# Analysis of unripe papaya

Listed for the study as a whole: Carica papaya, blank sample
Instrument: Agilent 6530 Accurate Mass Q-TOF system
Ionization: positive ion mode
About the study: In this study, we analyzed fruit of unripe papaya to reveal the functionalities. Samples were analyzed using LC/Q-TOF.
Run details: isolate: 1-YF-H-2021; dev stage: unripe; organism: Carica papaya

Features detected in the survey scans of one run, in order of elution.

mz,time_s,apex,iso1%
99.927,218,1.3e3,-
172.971,218,1.3e3,-
100.934,218,1.3e3,-
112.957,219,2.0e3,-
176.929,219,1.9e3,-
126.966,219,1.2e3,-
142.963,220,1.8e3,-
249.995,220,1.7e3,-
172.974,220,1.6e3,-
146.080,221,1.5e3,-
124.962,221,1.2e3,-
159.968,223,1.5e3,-
131.928,224,1.3e3,-
193.928,224,1.2e3,-
184.062,224,1.3e3,-
694.139,225,1.2e3,-
116.978,226,1.2e3,-
154.966,226,1.2e3,-
200.000,227,2.4e3,-
143.959,227,1.3e3,-
100.936,228,1.2e3,-
121.138,228,1.5e3,-
77.502,229,1.2e3,-
186.959,229,2.1e3,-
159.967,230,1.4e3,-
112.958,231,2.0e3,-
249.994,231,1.6e3,-
156.970,232,1.2e3,-
694.142,232,1.2e3,-
122.053,233,2.5e3,-
140.954,233,2.5e3,-
154.966,233,1.2e3,-
193.930,233,1.2e3,-
139.965,234,1.7e3,-
139.965,236,1.5e3,-
176.930,237,1.6e3,-
112.957,237,1.9e3,-
99.927,237,1.2e3,-
172.972,238,1.5e3,-
186.958,238,2.3e3,-
203.138,238,1.3e3,-
154.967,239,1.2e3,-
172.974,240,1.3e3,-
142.963,241,2.0e3,-
959.964,242,1.8e3,-
131.930,244,1.5e3,-
249.995,245,1.2e3,-
129.970,245,1.2e3,-
186.962,246,1.4e3,-
109.944,246,1.8e3,-
159.969,247,1.5e3,-
100.934,248,1.4e3,-
139.965,248,1.4e3,-
193.929,248,1.2e3,-
186.959,249,1.8e3,-
133.066,249,1.3e3,-
159.966,249,1.3e3,-
143.960,249,1.3e3,-
156.970,250,1.5e3,-
249.995,250,1.4e3,-
200.000,250,2.1e3,-
142.054,250,1.2e3,-
959.964,251,1.7e3,-
172.973,252,1.4e3,-
109.944,253,1.4e3,-
124.963,253,1.2e3,-
143.960,253,1.2e3,-
114.979,254,1.3e3,-
100.937,254,1.2e3,-
116.979,254,1.4e3,-
140.952,257,1.9e3,-
176.930,257,1.9e3,-
131.930,257,1.6e3,-
154.966,258,1.2e3,-
139.967,258,1.4e3,-
156.970,258,1.4e3,-
252.122,259,1.2e3,-
182.982,260,2.6e3,-
191.954,260,1.3e3,-
133.067,261,1.3e3,-
172.975,262,1.3e3,-
100.939,264,1.2e3,-
186.958,264,2.1e3,-
176.929,264,2.0e3,-
172.972,264,1.3e3,-
172.975,265,1.4e3,-
100.937,267,1.2e3,-
149.046,267,1.2e3,-
176.930,269,1.4e3,-
89.940,269,1.2e3,-
122.053,270,2.6e3,-
249.995,270,1.6e3,-
121.139,270,1.6e3,-
172.972,271,1.5e3,-
111.982,271,1.3e3,-
133.067,271,1.2e3,-
182.983,272,2.9e3,-
114.982,272,1.9e3,-
143.960,272,1.3e3,-
116.978,272,1.3e3,-
270.131,272,1.3e3,-
139.964,273,1.6e3,-
140.955,273,2.4e3,-
122.053,273,2.6e3,-
100.934,273,1.6e3,-
199.998,274,1.5e3,-
270.134,274,1.5e3,-
186.960,274,2.1e3,-
142.964,275,1.5e3,-
142.962,275,2.0e3,-
139.967,275,1.4e3,-
172.975,275,1.4e3,-
143.961,276,1.2e3,-
159.968,277,1.3e3,-
186.959,278,1.7e3,-
159.967,278,1.4e3,-
108.081,278,1.2e3,-
249.995,279,1.4e3,-
172.972,279,1.3e3,-
172.976,280,1.3e3,-
186.960,280,2.0e3,-
159.969,282,1.4e3,-
186.960,282,2.1e3,-
100.935,284,1.3e3,-
270.133,284,1.5e3,-
129.969,284,1.2e3,-
959.964,286,1.8e3,-
186.962,288,1.5e3,-
98.981,289,2.2e3,-
112.957,290,2.1e3,-
694.144,290,1.2e3,-
176.021,291,1.2e3,-
186.959,292,2.0e3,-
172.975,292,1.5e3,-
142.962,293,2.0e3,-
149.044,294,1.4e3,-
122.053,294,2.7e3,-
140.955,295,2.1e3,-
159.968,295,1.5e3,-
149.046,296,1.4e3,-
111.984,296,1.6e3,-
116.978,296,1.2e3,-
959.963,296,1.9e3,-
176.930,297,2.5e3,-
102.013,297,1.2e3,-
100.933,298,1.2e3,-
77.501,298,1.3e3,-
114.983,298,1.5e3,-
172.971,299,1.2e3,-
156.970,299,1.3e3,-
100.935,300,1.4e3,-
98.983,300,1.7e3,-
186.961,301,1.5e3,-
98.978,302,1.5e3,-
70.958,302,1.3e3,-
89.940,303,1.2e3,-
143.959,303,1.2e3,-
154.966,303,1.3e3,-
156.973,304,1.2e3,-
139.967,304,1.6e3,-
186.961,304,1.4e3,-
199.999,305,2.4e3,-
126.966,305,1.2e3,-
186.958,306,1.9e3,-
131.931,306,1.4e3,-
159.969,306,1.4e3,-
156.968,307,1.4e3,-
124.963,308,1.3e3,-
186.960,308,1.7e3,-
191.952,309,1.3e3,-
114.982,311,1.8e3,-
172.975,312,1.2e3,-
156.968,312,1.3e3,-
191.954,312,1.2e3,-
109.945,312,1.3e3,-
159.968,312,1.2e3,-
129.968,313,1.2e3,-
514.165,314,2.7e3,-
142.962,315,1.9e3,-
182.982,315,2.8e3,-
270.133,315,1.2e3,-
149.044,316,1.5e3,-
959.963,316,1.8e3,-
172.975,316,1.5e3,-
100.932,317,1.2e3,-
139.966,317,1.5e3,-
186.960,318,1.7e3,-
98.981,319,1.7e3,-
70.958,319,1.4e3,-
176.928,319,1.9e3,-
133.065,319,1.2e3,-
140.953,320,1.7e3,-
159.967,321,1.3e3,-
186.961,322,1.5e3,-
112.957,323,1.9e3,-
143.959,323,1.4e3,-
328.141,324,1.4e3,-
116.978,324,1.3e3,-
131.930,324,1.4e3,-
249.995,325,1.8e3,-
